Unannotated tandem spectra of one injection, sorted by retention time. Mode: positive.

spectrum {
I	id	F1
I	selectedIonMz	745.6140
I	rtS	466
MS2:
745.609 / 100 | 604.601 / 44 | 586.591 / 13
727.611 / 7 | 184.073 / 6
}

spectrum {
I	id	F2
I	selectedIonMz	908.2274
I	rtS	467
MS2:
908.235 / 100 | 355.068 / 19 | 371.100 / 18
850.666 / 16 | 445.118 / 12 | 429.088 / 8
341.017 / 5 | 281.051 / 5 | 297.082 / 2
266.998 / 2 | 223.063 / 2 | 519.136 / 2
184.074 / 1 | 503.105 / 1
}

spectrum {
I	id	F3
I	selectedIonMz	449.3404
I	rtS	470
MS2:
449.337 / 100 | 59.063 / 71 | 350.348 / 18
432.320 / 12 | 419.327 / 12 | 419.338 / 12
419.812 / 9 | 407.248 / 6 | 127.089 / 5
419.316 / 4 | 84.080 / 4
}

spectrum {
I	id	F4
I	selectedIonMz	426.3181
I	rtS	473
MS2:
426.318 / 100 | 417.314 / 21 | 100.113 / 19
162.947 / 11 | 262.255 / 5 | 222.022 / 4
184.072 / 2 | 264.277 / 2 | 325.187 / 2
136.933 / 2 | 83.084 / 2 | 366.175 / 1
86.099 / 1 | 242.131 / 1
}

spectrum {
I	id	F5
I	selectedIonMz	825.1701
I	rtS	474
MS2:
184.073 / 100 | 765.597 / 87 | 641.607 / 64
813.681 / 49 | 814.681 / 47 | 766.591 / 21
777.602 / 13 | 640.597 / 12 | 652.581 / 11
825.181 / 11 | 777.577 / 8 | 752.609 / 8
776.586 / 8 | 642.602 / 7
}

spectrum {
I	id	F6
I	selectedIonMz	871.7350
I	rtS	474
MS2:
813.680 / 100 | 871.728 / 19 | 184.073 / 15
}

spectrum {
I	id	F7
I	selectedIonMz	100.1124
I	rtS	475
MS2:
55.058 / 100 | 83.088 / 73 | 100.115 / 64
}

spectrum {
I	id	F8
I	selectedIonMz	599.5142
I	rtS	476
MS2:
599.510 / 100 | 59.063 / 10 | 564.496 / 4
325.279 / 2 | 209.125 / 1
}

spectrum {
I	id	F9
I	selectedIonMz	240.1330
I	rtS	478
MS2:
240.133 / 100 | 127.086 / 75 | 85.041 / 26
223.101 / 9 | 177.046 / 7 | 198.099 / 6
180.975 / 6 | 223.121 / 4 | 181.119 / 4
114.029 / 4 | 195.126 / 4 | 73.030 / 3
223.137 / 3 | 198.086 / 3
}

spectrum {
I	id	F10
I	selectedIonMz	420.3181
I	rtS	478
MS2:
420.318 / 100 | 411.313 / 31 | 162.945 / 12
222.021 / 11 | 325.036 / 7 | 264.265 / 6
367.325 / 5 | 312.995 / 4 | 86.093 / 3
136.928 / 3 | 129.022 / 2 | 185.078 / 2
184.069 / 2 | 403.281 / 2
}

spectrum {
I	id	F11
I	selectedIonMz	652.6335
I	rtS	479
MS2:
652.629 / 100 | 355.284 / 23 | 379.283 / 21
575.507 / 15 | 59.062 / 10 | 547.467 / 9
435.351 / 9 | 337.267 / 7 | 407.321 / 5
576.564 / 4 | 617.549 / 4 | 634.584 / 4
603.542 / 4 | 519.441 / 3
}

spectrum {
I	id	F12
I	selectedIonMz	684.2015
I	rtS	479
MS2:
684.201 / 100 | 429.087 / 34 | 341.017 / 22
355.070 / 14 | 221.083 / 6 | 281.051 / 4
207.032 / 3 | 266.999 / 3 | 400.983 / 3
147.065 / 2
}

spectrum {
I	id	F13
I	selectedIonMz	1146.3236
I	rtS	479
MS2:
1146.321 / 100 | 355.068 / 13 | 371.100 / 12
1111.283 / 11 | 429.087 / 11 | 445.116 / 9
503.103 / 4 | 281.050 / 4 | 341.017 / 3
519.138 / 2 | 1095.264 / 1 | 266.995 / 1
577.118 / 1 | 221.083 / 1
}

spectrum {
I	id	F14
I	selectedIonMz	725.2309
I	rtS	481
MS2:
725.233 / 100 | 643.520 / 46 | 626.650 / 6
59.062 / 6 | 335.124 / 6
}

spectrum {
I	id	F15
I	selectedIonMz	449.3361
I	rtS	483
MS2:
449.339 / 100 | 59.063 / 60 | 350.336 / 8
419.336 / 8 | 350.183 / 3 | 420.315 / 3
419.786 / 3
}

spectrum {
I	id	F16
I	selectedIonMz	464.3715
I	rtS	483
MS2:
74.099 / 100 | 431.072 / 25 | 447.118 / 23
413.823 / 22 | 434.331 / 18 | 341.021 / 16
447.140 / 14 | 413.802 / 13 | 100.116 / 9
365.181 / 8 | 447.101 / 5
}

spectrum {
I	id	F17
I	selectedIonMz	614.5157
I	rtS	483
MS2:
614.517 / 100 | 100.114 / 29 | 579.529 / 12
563.335 / 8 | 579.375 / 4 | 281.014 / 3
83.087 / 3 | 597.458 / 3 | 252.982 / 2
314.282 / 2 | 597.539 / 2 | 340.292 / 2
341.303 / 2 | 313.269 / 2
}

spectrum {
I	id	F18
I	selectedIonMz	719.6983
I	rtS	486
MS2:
602.586 / 100 | 719.701 / 36 | 620.596 / 32
262.250 / 21 | 584.570 / 9
}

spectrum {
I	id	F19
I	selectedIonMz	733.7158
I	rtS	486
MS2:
733.719 / 100 | 628.604 / 60 | 616.600 / 42
634.611 / 26 | 88.114 / 21 | 184.074 / 19
646.598 / 11 | 313.276 / 9 | 592.576 / 8
646.620 / 8 | 314.275 / 8 | 715.594 / 7
610.600 / 6 | 421.333 / 5
}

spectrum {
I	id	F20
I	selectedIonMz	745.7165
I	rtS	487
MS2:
628.601 / 100 | 646.609 / 38 | 745.718 / 31
610.590 / 10 | 264.269 / 10 | 262.252 / 9
}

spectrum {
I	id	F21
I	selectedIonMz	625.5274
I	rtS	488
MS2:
625.520 / 100 | 607.609 / 25 | 59.063 / 16
580.554 / 15
}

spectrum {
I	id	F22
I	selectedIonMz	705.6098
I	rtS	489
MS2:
184.073 / 100 | 59.063 / 88 | 408.302 / 49
185.073 / 32 | 186.073 / 19 | 688.546 / 15
629.609 / 11 | 607.562 / 10 | 606.625 / 7
410.338 / 6 | 100.109 / 6
}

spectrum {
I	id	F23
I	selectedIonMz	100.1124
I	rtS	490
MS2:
55.058 / 100 | 83.088 / 72 | 100.115 / 64
}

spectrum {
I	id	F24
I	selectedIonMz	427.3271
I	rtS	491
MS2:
427.326 / 100 | 418.321 / 28 | 264.269 / 13
162.946 / 12 | 406.328 / 4 | 222.021 / 3
409.314 / 3 | 86.098 / 2 | 184.074 / 2
410.241 / 1 | 383.168 / 1 | 240.024 / 1
101.115 / 1 | 265.261 / 1
}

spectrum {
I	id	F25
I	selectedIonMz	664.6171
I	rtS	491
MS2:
629.544 / 100 | 339.288 / 55 | 646.609 / 37
647.559 / 19 | 337.271 / 14 | 341.304 / 13
365.302 / 12 | 363.288 / 10 | 264.271 / 10
628.606 / 9 | 608.395 / 7 | 289.249 / 6
367.327 / 6 | 647.527 / 6
}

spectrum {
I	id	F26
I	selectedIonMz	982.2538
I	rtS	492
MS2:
982.253 / 100 | 371.098 / 16 | 355.069 / 15
445.118 / 11 | 429.087 / 8 | 341.016 / 4
281.049 / 4 | 519.137 / 2 | 266.998 / 2
503.104 / 2 | 297.083 / 2 | 223.064 / 2
415.038 / 1 | 979.076 / 1
}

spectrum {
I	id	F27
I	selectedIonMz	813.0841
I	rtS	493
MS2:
184.073 / 100 | 794.680 / 42 | 795.732 / 23
632.618 / 19 | 614.608 / 18 | 810.671 / 16
809.635 / 13 | 810.582 / 11 | 632.646 / 11
779.610 / 9 | 264.265 / 9 | 810.630 / 9
780.639 / 8 | 278.285 / 7
}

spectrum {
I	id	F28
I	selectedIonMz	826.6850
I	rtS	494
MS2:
815.698 / 100 | 184.073 / 33 | 778.607 / 25
654.615 / 13
}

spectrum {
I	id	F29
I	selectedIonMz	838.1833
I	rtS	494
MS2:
778.607 / 100 | 654.615 / 64 | 779.609 / 33
838.180 / 24 | 655.618 / 16
}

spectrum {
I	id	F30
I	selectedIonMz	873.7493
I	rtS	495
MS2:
815.698 / 100 | 873.750 / 17 | 184.073 / 16
}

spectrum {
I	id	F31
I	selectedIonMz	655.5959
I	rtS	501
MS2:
637.630 / 100 | 382.302 / 64 | 550.489 / 62
381.298 / 48 | 356.287 / 41 | 355.282 / 31
578.522 / 25 | 384.317 / 24 | 383.316 / 24
620.566 / 19 | 619.622 / 18 | 59.063 / 17
522.458 / 16 | 410.340 / 15
}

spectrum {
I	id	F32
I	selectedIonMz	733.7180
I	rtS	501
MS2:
616.598 / 100 | 733.712 / 41 | 634.611 / 35
262.252 / 17 | 598.588 / 8 | 184.072 / 6
}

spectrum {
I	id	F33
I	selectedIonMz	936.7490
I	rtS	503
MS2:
878.695 / 100 | 936.745 / 31 | 851.694 / 10
184.072 / 6
}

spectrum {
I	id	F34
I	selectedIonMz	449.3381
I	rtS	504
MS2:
449.338 / 100 | 59.064 / 63 | 366.178 / 12
419.342 / 11 | 350.338 / 10 | 410.331 / 6
127.084 / 5 | 407.282 / 4
}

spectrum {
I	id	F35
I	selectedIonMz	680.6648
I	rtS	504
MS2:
680.664 / 100 | 59.064 / 16 | 381.299 / 9
663.455 / 7 | 604.599 / 5 | 603.533 / 3
383.315 / 3 | 463.383 / 2 | 607.391 / 2
409.330 / 2 | 547.477 / 2 | 581.601 / 2
519.438 / 1 | 551.325 / 1
}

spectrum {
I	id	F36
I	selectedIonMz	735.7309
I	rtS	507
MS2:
735.730 / 100 | 630.614 / 36 | 88.113 / 19
648.625 / 17 | 636.627 / 16 | 618.611 / 9
264.267 / 6 | 612.607 / 4 | 184.073 / 2
600.609 / 2
}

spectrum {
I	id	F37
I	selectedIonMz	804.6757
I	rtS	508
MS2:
804.683 / 100 | 369.352 / 12 | 745.478 / 5
100.113 / 5 | 621.486 / 5 | 184.073 / 3
414.262 / 2 | 257.224 / 1 | 401.289 / 1
185.076 / 1 | 744.538 / 1 | 621.460 / 1
744.456 / 1 | 751.478 / 1
}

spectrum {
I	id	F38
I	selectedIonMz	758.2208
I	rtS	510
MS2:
758.219 / 100 | 281.051 / 19 | 503.106 / 15
429.087 / 11 | 341.017 / 9 | 415.036 / 7
355.070 / 6 | 221.084 / 4 | 147.065 / 2
207.031 / 2 | 326.965 / 2 | 184.074 / 1
295.102 / 1 | 267.000 / 1
}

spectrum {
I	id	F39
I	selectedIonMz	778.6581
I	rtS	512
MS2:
778.654 / 100 | 743.612 / 89 | 473.332 / 19
221.048 / 12 | 761.624 / 7 | 725.605 / 7
760.641 / 6 | 461.287 / 5
}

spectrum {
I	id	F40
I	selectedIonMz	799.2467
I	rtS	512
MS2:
799.242 / 100 | 184.071 / 21 | 59.063 / 12
670.624 / 5
}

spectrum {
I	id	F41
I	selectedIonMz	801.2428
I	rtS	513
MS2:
801.245 / 100 | 184.071 / 84 | 219.173 / 17
59.063 / 8
}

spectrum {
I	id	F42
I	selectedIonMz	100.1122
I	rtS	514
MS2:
55.058 / 100 | 83.088 / 72 | 100.115 / 64
53.042 / 4
}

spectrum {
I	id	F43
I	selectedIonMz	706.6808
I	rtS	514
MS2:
706.678 / 100 | 607.617 / 20 | 689.570 / 16
671.566 / 11 | 333.281 / 8 | 339.287 / 8
59.063 / 7 | 409.334 / 7 | 385.348 / 7
407.317 / 6 | 547.468 / 5 | 601.516 / 4
411.347 / 4 | 435.351 / 4
}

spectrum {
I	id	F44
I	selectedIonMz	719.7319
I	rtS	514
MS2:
719.733 / 100 | 632.628 / 35 | 88.114 / 22
604.550 / 10 | 614.615 / 10 | 339.290 / 6
266.288 / 5 | 602.617 / 4 | 282.324 / 4
618.628 / 3 | 309.301 / 3 | 370.345 / 2
369.351 / 2 | 632.661 / 2
}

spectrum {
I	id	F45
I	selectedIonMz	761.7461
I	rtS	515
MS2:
644.635 / 100 | 184.073 / 40 | 662.648 / 35
761.750 / 22 | 278.285 / 18 | 626.625 / 11
185.077 / 6 | 744.544 / 4
}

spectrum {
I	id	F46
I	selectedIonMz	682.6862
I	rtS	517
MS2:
619.618 / 100 | 682.682 / 37 | 637.635 / 31
264.269 / 14 | 618.623 / 11 | 265.271 / 11
601.614 / 7 | 665.460 / 7
}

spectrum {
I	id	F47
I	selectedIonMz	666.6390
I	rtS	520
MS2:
648.629 / 100 | 666.632 / 70 | 631.556 / 43
630.614 / 28 | 369.354 / 19 | 264.270 / 17
339.289 / 14 | 367.317 / 14 | 649.623 / 12
631.673 / 6 | 618.629 / 6 | 649.539 / 5
393.350 / 5 | 631.519 / 4
}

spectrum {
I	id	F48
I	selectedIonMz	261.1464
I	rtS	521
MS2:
98.976 / 100 | 99.979 / 32 | 140.000 / 28
142.033 / 24 | 141.003 / 23 | 201.064 / 21
160.035 / 21 | 159.999 / 19 | 158.995 / 16
159.030 / 15 | 160.051 / 9 | 220.062 / 8
219.051 / 8 | 116.988 / 8
}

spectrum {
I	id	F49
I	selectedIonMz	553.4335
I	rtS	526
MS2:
535.442 / 100 | 535.532 / 58 | 119.087 / 54
159.113 / 37 | 175.144 / 27 | 335.272 / 27
145.103 / 27 | 217.194 / 26 | 215.177 / 26
133.097 / 26 | 121.103 / 24 | 171.116 / 23
363.266 / 23 | 361.289 / 22
}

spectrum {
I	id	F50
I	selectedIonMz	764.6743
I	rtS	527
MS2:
764.675 / 100 | 100.113 / 16 | 579.534 / 11
665.665 / 3 | 647.654 / 2 | 83.087 / 1
102.128 / 1 | 184.076 / 1 | 664.658 / 1
88.113 / 1
}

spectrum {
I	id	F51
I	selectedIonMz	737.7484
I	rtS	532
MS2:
737.746 / 100 | 632.633 / 79 | 88.113 / 41
650.642 / 31 | 264.268 / 16 | 614.622 / 7
638.643 / 5
}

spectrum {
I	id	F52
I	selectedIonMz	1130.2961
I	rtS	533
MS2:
1130.295 / 100 | 371.101 / 15 | 445.121 / 10
355.070 / 9 | 429.088 / 6 | 341.017 / 3
281.050 / 2 | 519.142 / 2 | 503.108 / 2
297.083 / 1 | 267.000 / 1
}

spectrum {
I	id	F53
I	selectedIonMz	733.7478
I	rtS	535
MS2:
634.647 / 100 | 733.751 / 31 | 616.637 / 16
266.285 / 5
}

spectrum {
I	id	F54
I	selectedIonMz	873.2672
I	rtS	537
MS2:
873.264 / 100 | 59.063 / 5 | 786.599 / 4
184.073 / 3
}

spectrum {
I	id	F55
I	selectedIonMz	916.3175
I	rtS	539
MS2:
916.315 / 100 | 821.474 / 22 | 880.742 / 16
881.564 / 12 | 881.736 / 10 | 100.113 / 10
851.518 / 9 | 749.468 / 6 | 597.488 / 5
839.478 / 5 | 853.722 / 5 | 863.542 / 4
598.489 / 4 | 609.224 / 3
}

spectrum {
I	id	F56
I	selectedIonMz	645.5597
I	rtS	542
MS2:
369.351 / 100 | 645.569 / 85 | 367.336 / 11
277.217 / 9 | 463.400 / 9 | 281.185 / 8
627.621 / 7 | 463.374 / 6 | 183.211 / 6
367.325 / 5 | 189.168 / 4
}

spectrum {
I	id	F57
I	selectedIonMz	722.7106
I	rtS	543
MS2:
722.711 / 100 | 623.652 / 12 | 575.503 / 11
425.362 / 10 | 449.363 / 10 | 59.063 / 10
607.561 / 3 | 622.647 / 3 | 646.649 / 3
463.374 / 2 | 423.346 / 2 | 605.646 / 2
561.481 / 1 | 579.538 / 1
}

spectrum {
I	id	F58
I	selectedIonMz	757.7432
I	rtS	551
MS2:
757.739 / 100 | 100.113 / 79 | 697.586 / 7
83.087 / 6
}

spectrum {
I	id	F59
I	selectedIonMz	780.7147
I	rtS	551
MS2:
577.518 / 100 | 745.619 / 62 | 523.467 / 31
597.482 / 25 | 721.490 / 19 | 679.620 / 18
184.074 / 18 | 100.112 / 18 | 640.635 / 17
721.465 / 13 | 475.327 / 13 | 495.439 / 11
549.481 / 11 | 551.490 / 10
}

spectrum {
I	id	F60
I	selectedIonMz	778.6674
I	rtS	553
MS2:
778.664 / 100 | 743.622 / 35 | 661.665 / 13
473.328 / 11 | 221.047 / 7 | 679.677 / 5
100.113 / 4 | 725.608 / 3 | 761.637 / 3
660.666 / 3 | 696.587 / 3 | 461.292 / 2
760.649 / 2
}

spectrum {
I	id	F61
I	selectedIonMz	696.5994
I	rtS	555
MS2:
696.592 / 100 | 661.612 / 28 | 581.537 / 24
369.350 / 19 | 397.367 / 14 | 339.287 / 12
679.582 / 3 | 311.219 / 3 | 579.527 / 2
293.212 / 2
}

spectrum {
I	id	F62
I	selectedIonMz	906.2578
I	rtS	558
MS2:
906.258 / 100 | 429.088 / 18 | 355.070 / 12
341.019 / 5 | 281.051 / 4 | 221.084 / 3
503.108 / 2 | 295.102 / 1 | 889.227 / 1
415.035 / 1 | 207.032 / 1 | 266.999 / 1
}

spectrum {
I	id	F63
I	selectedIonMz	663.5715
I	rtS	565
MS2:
663.563 / 100 | 369.352 / 83 | 295.227 / 26
277.217 / 13 | 495.266 / 12 | 607.390 / 12
551.326 / 9 | 646.574 / 4
}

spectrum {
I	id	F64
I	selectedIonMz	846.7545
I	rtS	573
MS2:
846.748 / 100 | 100.112 / 14 | 759.572 / 3
843.970 / 1 | 83.088 / 1 | 829.793 / 1
537.489 / 1 | 786.682 / 1
}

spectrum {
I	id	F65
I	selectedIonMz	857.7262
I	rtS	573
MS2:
857.725 / 100 | 762.508 / 17 | 792.551 / 12
774.538 / 9 | 840.687 / 7 | 822.580 / 4
184.072 / 3 | 100.113 / 2 | 601.534 / 2
854.976 / 2 | 758.581 / 2 | 822.624 / 2
758.554 / 2 | 854.900 / 2
}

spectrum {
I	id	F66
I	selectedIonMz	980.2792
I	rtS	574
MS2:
980.275 / 100 | 429.088 / 13 | 503.107 / 11
355.069 / 9 | 281.051 / 9 | 341.018 / 4
221.084 / 4 | 415.035 / 2 | 963.249 / 2
295.103 / 2 | 963.728 / 1 | 369.122 / 1
207.032 / 1 | 147.065 / 1
}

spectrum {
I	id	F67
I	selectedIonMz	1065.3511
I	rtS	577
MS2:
1065.354 / 100 | 100.110 / 5 | 101.118 / 3
355.070 / 2
}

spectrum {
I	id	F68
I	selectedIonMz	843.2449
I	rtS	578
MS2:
843.244 / 100 | 545.454 / 89 | 599.502 / 40
825.695 / 38 | 355.070 / 37 | 372.102 / 29
371.100 / 25 | 373.102 / 20 | 547.468 / 20
357.068 / 19 | 546.461 / 19 | 356.071 / 17
600.502 / 16 | 826.690 / 16
}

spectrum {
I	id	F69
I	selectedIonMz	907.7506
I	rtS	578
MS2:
907.748 / 100 | 822.662 / 10 | 59.063 / 4
890.701 / 1 | 806.588 / 1 | 847.618 / 1
}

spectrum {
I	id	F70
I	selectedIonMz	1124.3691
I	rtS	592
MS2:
1124.357 / 100 | 88.113 / 27 | 900.690 / 6
1064.663 / 4 | 899.680 / 3 | 88.077 / 2
}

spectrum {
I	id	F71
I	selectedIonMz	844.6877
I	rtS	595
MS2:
547.469 / 100 | 599.500 / 91 | 827.709 / 83
549.485 / 76 | 573.485 / 71 | 571.470 / 61
545.454 / 54 | 575.501 / 29 | 601.516 / 26
809.700 / 17 | 261.221 / 12 | 263.237 / 7
521.455 / 5 | 842.036 / 5
}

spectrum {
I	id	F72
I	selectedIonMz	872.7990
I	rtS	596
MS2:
575.492 / 100 | 574.489 / 92 | 855.732 / 82
601.508 / 77 | 600.505 / 67 | 573.485 / 42
599.500 / 22 | 577.508 / 15 | 576.504 / 13
572.472 / 11 | 837.723 / 9 | 603.522 / 4
}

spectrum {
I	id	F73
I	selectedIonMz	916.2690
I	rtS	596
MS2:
604.538 / 100 | 603.532 / 49 | 898.755 / 26
916.262 / 17 | 88.114 / 11 | 605.541 / 11
602.521 / 10 | 355.070 / 8 | 616.504 / 7
371.099 / 7 | 601.517 / 6 | 445.120 / 4
}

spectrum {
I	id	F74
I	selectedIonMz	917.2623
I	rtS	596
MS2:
605.537 / 100 | 604.536 / 81 | 917.267 / 39
603.527 / 33 | 899.752 / 32 | 355.069 / 15
88.113 / 10 | 606.550 / 10 | 371.106 / 10
356.070 / 10 | 372.103 / 9 | 900.761 / 8
617.493 / 7 | 373.091 / 7
}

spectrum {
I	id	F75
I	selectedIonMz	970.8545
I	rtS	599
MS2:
625.517 / 100 | 649.517 / 61 | 623.502 / 46
953.754 / 35 | 697.512 / 19 | 671.500 / 9
339.289 / 8 | 647.500 / 8 | 673.518 / 7
313.259 / 6 | 337.274 / 6 | 651.532 / 5
311.236 / 5 | 845.542 / 4
}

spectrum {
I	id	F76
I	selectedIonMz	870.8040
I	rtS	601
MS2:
575.499 / 100 | 853.723 / 87 | 597.484 / 84
573.484 / 74 | 599.499 / 39 | 571.470 / 31
577.515 / 26 | 261.221 / 18 | 835.714 / 17
549.486 / 15 | 313.273 / 13 | 601.516 / 13
337.273 / 12 | 243.210 / 11
}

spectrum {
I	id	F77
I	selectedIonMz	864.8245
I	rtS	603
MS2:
88.113 / 100 | 577.518 / 53 | 551.503 / 46
847.734 / 13 | 88.076 / 10 | 605.548 / 8
549.486 / 5 | 591.497 / 5 | 579.529 / 4
}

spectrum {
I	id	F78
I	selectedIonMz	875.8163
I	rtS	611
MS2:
577.509 / 100 | 578.513 / 90 | 601.509 / 78
858.752 / 77 | 576.504 / 77 | 602.513 / 74
575.497 / 42 | 600.506 / 39 | 579.525 / 24
580.526 / 18 | 574.490 / 16 | 603.524 / 14
604.529 / 12 | 840.742 / 10
}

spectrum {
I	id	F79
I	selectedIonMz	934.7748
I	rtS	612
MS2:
934.787 / 100 | 916.844 / 36 | 589.516 / 11
612.602 / 7 | 613.514 / 7 | 917.746 / 5
262.252 / 4 | 630.609 / 4 | 647.503 / 2
264.267 / 2 | 601.515 / 2 | 852.716 / 2
}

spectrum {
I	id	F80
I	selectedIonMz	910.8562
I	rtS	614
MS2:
589.518 / 100 | 892.846 / 52 | 893.759 / 39
623.501 / 24 | 613.517 / 21 | 611.501 / 21
577.516 / 17 | 591.531 / 16 | 625.518 / 12
637.520 / 11 | 612.608 / 11 | 287.236 / 10
563.503 / 9 | 630.614 / 6
}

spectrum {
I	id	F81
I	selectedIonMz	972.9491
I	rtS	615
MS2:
627.531 / 100 | 651.533 / 74 | 955.774 / 27
671.501 / 26 | 341.303 / 21 | 625.517 / 10
675.554 / 7 | 203.179 / 7 | 269.226 / 6
287.236 / 5 | 311.237 / 5 | 599.504 / 4
}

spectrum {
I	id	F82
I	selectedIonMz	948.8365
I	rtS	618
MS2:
603.533 / 100 | 649.517 / 27 | 931.772 / 25
627.533 / 20 | 647.502 / 17 | 651.533 / 14
625.517 / 9 | 601.518 / 8 | 311.237 / 6
339.288 / 5
}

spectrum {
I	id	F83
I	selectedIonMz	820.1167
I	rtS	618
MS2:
575.503 / 100 | 523.464 / 32 | 523.485 / 16
184.074 / 9
}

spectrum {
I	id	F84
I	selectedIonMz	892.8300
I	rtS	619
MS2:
892.821 / 100 | 88.113 / 11 | 827.656 / 3
577.515 / 3 | 579.533 / 2 | 88.078 / 2
857.707 / 2 | 575.389 / 1 | 551.496 / 1
576.499 / 1 | 832.731 / 1 | 100.113 / 1
605.547 / 1 | 59.063 / 1
}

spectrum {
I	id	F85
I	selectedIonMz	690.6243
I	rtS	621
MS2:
370.354 / 100 | 371.358 / 71 | 369.351 / 44
}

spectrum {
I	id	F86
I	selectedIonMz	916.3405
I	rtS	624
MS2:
916.336 / 100 | 611.877 / 60 | 612.884 / 55
613.889 / 22 | 610.871 / 7 | 614.891 / 3
}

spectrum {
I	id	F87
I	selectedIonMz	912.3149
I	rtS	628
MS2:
912.309 / 100 | 591.531 / 69 | 894.866 / 29
603.531 / 24 | 601.514 / 22 | 895.778 / 20
599.501 / 20 | 613.516 / 18 | 608.858 / 18
609.868 / 18 | 607.853 / 18 | 577.509 / 14
605.551 / 13 | 627.534 / 12
}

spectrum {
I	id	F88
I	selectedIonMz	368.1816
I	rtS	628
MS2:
256.213 / 100 | 131.087 / 32 | 214.164 / 30
101.061 / 28 | 326.216 / 25 | 81.072 / 25
160.121 / 18 | 145.096 / 17 | 161.131 / 9
102.130 / 7 | 85.039 / 6
}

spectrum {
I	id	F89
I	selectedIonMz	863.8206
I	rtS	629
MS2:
590.523 / 100 | 564.505 / 98 | 566.520 / 62
578.522 / 55 | 563.502 / 54 | 576.505 / 52
589.518 / 39 | 604.537 / 37 | 565.518 / 30
577.519 / 30 | 575.505 / 24 | 606.553 / 18
592.537 / 16 | 562.487 / 16
}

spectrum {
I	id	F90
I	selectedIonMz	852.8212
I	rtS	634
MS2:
579.526 / 100 | 578.522 / 84 | 552.506 / 53
553.510 / 53 | 577.518 / 24 | 551.502 / 24
550.490 / 6 | 607.561 / 4
}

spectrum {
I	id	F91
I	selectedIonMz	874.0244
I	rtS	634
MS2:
600.497 / 100 | 856.735 / 82 | 856.855 / 66
576.508 / 51 | 575.494 / 51 | 602.522 / 43
576.596 / 37 | 599.508 / 35 | 574.498 / 34
573.488 / 31 | 578.520 / 22 | 574.578 / 15
577.523 / 13 | 576.533 / 13
}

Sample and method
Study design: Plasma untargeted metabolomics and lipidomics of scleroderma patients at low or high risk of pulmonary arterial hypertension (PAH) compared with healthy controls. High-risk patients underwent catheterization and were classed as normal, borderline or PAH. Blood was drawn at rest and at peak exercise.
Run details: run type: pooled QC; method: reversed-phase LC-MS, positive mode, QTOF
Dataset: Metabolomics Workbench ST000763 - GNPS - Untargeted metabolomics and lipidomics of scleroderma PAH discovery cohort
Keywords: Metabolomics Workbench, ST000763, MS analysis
